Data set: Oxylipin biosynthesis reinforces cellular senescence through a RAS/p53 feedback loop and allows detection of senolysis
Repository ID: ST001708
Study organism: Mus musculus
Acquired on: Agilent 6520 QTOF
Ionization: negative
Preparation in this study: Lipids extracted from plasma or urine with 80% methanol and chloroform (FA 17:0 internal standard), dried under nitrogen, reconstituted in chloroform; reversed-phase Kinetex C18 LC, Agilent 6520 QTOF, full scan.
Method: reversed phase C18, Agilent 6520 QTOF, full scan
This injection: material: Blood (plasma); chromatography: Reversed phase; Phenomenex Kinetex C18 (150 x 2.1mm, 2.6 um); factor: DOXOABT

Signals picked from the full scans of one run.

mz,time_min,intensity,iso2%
410.315,27.13,9.4e3,-
153.091,27.21,3.4e3,-
409.312,27.23,2.9e4,-
851.479,27.23,4.0e3,-
931.598,27.25,4.7e3,-
655.425,27.35,4.6e3,-
454.091,27.35,3.7e3,-
729.595,27.36,4.5e3,-
452.094,27.40,4.7e3,-
281.247,27.40,4.4e3,-
236.004,27.41,4.3e3,-
297.278,27.43,1.7e4,-
149.010,27.45,3.7e3,-
257.171,27.47,3.5e3,-
1033.988,27.48,2.5e5,-
165.042,27.48,4.2e3,-
1009.207,27.48,3.9e3,-
229.175,27.48,3.6e3,-
298.281,27.48,3.5e3,-
549.524,27.60,1.8e4,-
683.557,27.63,4.3e3,-
1035.991,27.68,1.1e4,-
1034.991,27.79,5.5e4,-
665.599,27.79,5.2e3,-
186.104,27.79,4.6e3,-
213.147,27.79,3.6e3,-
339.324,27.82,3.5e3,-
239.060,27.89,8.0e3,-
697.550,27.89,4.4e3,-
223.028,27.90,1.0e4,-
91.022,27.92,8.7e3,-
780.363,27.94,5.5e3,-
313.080,27.94,4.7e3,-
704.595,27.99,4.8e3,-
793.642,27.99,3.6e3,-
915.599,28.00,1.4e5,22
647.605,28.00,6.7e3,-
918.610,28.04,8.6e3,-
665.595,28.04,5.3e3,-
724.298,28.04,4.8e3,-
679.594,28.09,4.3e3,-
807.644,28.09,3.5e3,-
229.175,28.09,3.4e3,-
169.086,28.12,4.1e3,-
665.584,28.14,4.4e3,-
213.150,28.14,4.0e3,-
847.675,28.14,3.7e3,-
905.703,28.14,3.4e3,-
914.587,28.19,9.2e3,-
845.670,28.19,5.1e3,-
1023.222,28.19,5.0e3,-
757.603,28.19,3.5e3,-
297.243,28.22,3.5e3,-
913.585,28.24,1.4e4,-
353.341,28.24,8.3e3,-
707.618,28.24,7.2e3,-
199.168,28.24,4.8e3,-
704.594,28.24,4.2e3,-
627.493,28.24,3.5e3,-
465.435,28.27,8.9e3,-
634.608,28.27,4.2e3,-
564.344,28.29,2.1e4,-
683.569,28.29,5.5e3,-
807.657,28.29,3.9e3,-
692.336,28.29,3.4e3,-
636.263,28.34,9.8e3,-
931.602,28.34,4.0e3,-
779.624,28.34,3.4e3,-
697.550,28.39,4.2e3,-
395.379,28.41,4.4e3,-
213.146,28.41,4.0e3,-
381.360,28.41,3.5e3,-
479.443,28.42,4.6e3,-
143.035,28.42,3.5e3,-
459.368,28.44,8.8e3,-
680.601,28.44,4.2e3,-
145.052,28.53,3.9e3,-
803.623,28.53,3.5e3,-
565.348,28.54,1.0e4,-
397.329,28.54,4.6e3,-
807.655,28.54,4.2e3,-
846.673,28.54,4.1e3,-
852.477,28.54,3.4e3,-
845.676,28.59,5.1e3,-
680.611,28.59,4.7e3,-
669.533,28.59,3.7e3,-
565.529,28.59,3.6e3,-
791.668,28.59,3.5e3,-
653.514,28.59,3.4e3,-
395.379,28.61,4.5e3,-
577.519,28.61,3.7e3,-
169.085,28.63,4.6e3,-
1035.991,28.64,1.2e4,-
199.169,28.64,5.0e3,-
115.039,28.66,6.3e3,-
409.379,28.66,3.5e3,-
479.437,28.66,3.5e3,-
563.538,28.68,1.7e4,-
157.086,28.68,3.6e3,-
935.582,28.69,4.8e3,-
757.603,28.69,4.3e3,-
847.684,28.69,4.1e3,75
877.717,28.69,3.6e3,-
199.164,28.71,4.7e3,-
83.050,28.73,6.7e3,-
721.361,28.74,6.8e3,-
642.560,28.74,4.1e3,-
533.392,28.74,3.7e3,-
381.367,28.76,3.8e3,-
875.539,28.78,4.1e3,-
774.636,28.80,1.4e4,-
113.989,28.83,1.8e4,-
211.134,28.83,3.6e3,-
692.327,28.85,9.1e3,-
679.595,28.85,6.6e3,-
749.605,28.85,3.4e3,-
395.377,28.86,4.8e3,-
313.301,28.90,5.6e3,-
696.299,28.90,3.7e3,-
337.306,28.91,4.4e3,-
633.581,28.91,3.4e3,-
169.087,28.93,4.4e3,-
311.295,28.95,1.7e5,-
704.594,28.95,5.5e3,-
337.309,28.95,5.3e3,-
409.391,28.95,4.0e3,-
821.661,28.95,3.5e3,-
721.591,28.95,3.5e3,-
835.665,28.95,3.4e3,-
873.710,28.96,4.1e3,-
87.045,28.98,1.2e4,-
99.009,28.98,4.1e3,-
312.299,29.00,3.8e4,-
695.296,29.00,8.4e3,-
803.620,29.03,3.8e3,-
139.108,29.03,3.5e3,-
682.285,29.05,4.6e3,-
650.610,29.05,4.0e3,-
779.634,29.05,3.8e3,-
875.686,29.05,3.7e3,-
143.068,29.06,3.7e3,-
99.044,29.08,7.6e3,-
479.442,29.08,4.3e3,-
757.605,29.10,4.8e3,-
1037.237,29.10,4.1e3,-
647.584,29.10,3.9e3,-
637.284,29.10,3.7e3,-
877.699,29.10,3.7e3,-
636.278,29.17,8.9e3,-
649.605,29.17,7.6e3,-
633.581,29.18,4.1e3,-
80.966,29.18,4.1e3,-
805.658,29.20,4.1e3,-
873.700,29.20,3.9e3,-
807.659,29.20,3.8e3,-
849.667,29.20,3.4e3,-
644.583,29.22,4.5e3,-
777.669,29.22,3.6e3,-
101.061,29.23,1.2e4,-
85.030,29.23,5.4e3,-
479.447,29.23,4.6e3,-
409.386,29.23,3.7e3,-
767.380,29.25,3.0e4,-
963.748,29.25,4.1e3,-
653.516,29.25,3.7e3,-
381.363,29.27,4.6e3,-
257.174,29.28,5.4e3,-
153.092,29.28,5.0e3,-
97.065,29.28,4.8e3,-
655.552,29.30,2.7e5,-
774.635,29.30,1.5e4,-
747.628,29.30,8.8e3,-
386.342,29.30,8.2e3,-
199.168,29.30,6.2e3,-
777.654,29.30,4.4e3,-
680.603,29.30,4.2e3,-
891.715,29.30,4.0e3,-
793.646,29.30,4.0e3,-
257.170,29.30,3.7e3,-
907.718,29.30,3.6e3,-
579.517,29.30,3.4e3,-
311.975,29.32,4.1e3,-
281.247,29.33,7.6e3,-
141.090,29.33,5.3e3,-
761.675,29.33,4.0e3,-
656.555,29.35,1.1e5,-
1034.990,29.35,5.8e4,-
681.569,29.35,8.0e3,-
707.623,29.35,7.8e3,-
658.557,29.35,6.2e3,-
384.935,29.35,6.1e3,-
757.610,29.35,5.1e3,-
712.319,29.35,4.1e3,-
677.599,29.35,4.1e3,-
863.652,29.35,4.0e3,-
693.594,29.35,4.0e3,-
847.690,29.35,3.8e3,-
710.314,29.40,2.9e4,-
773.634,29.40,2.5e4,-
720.356,29.40,1.8e4,-
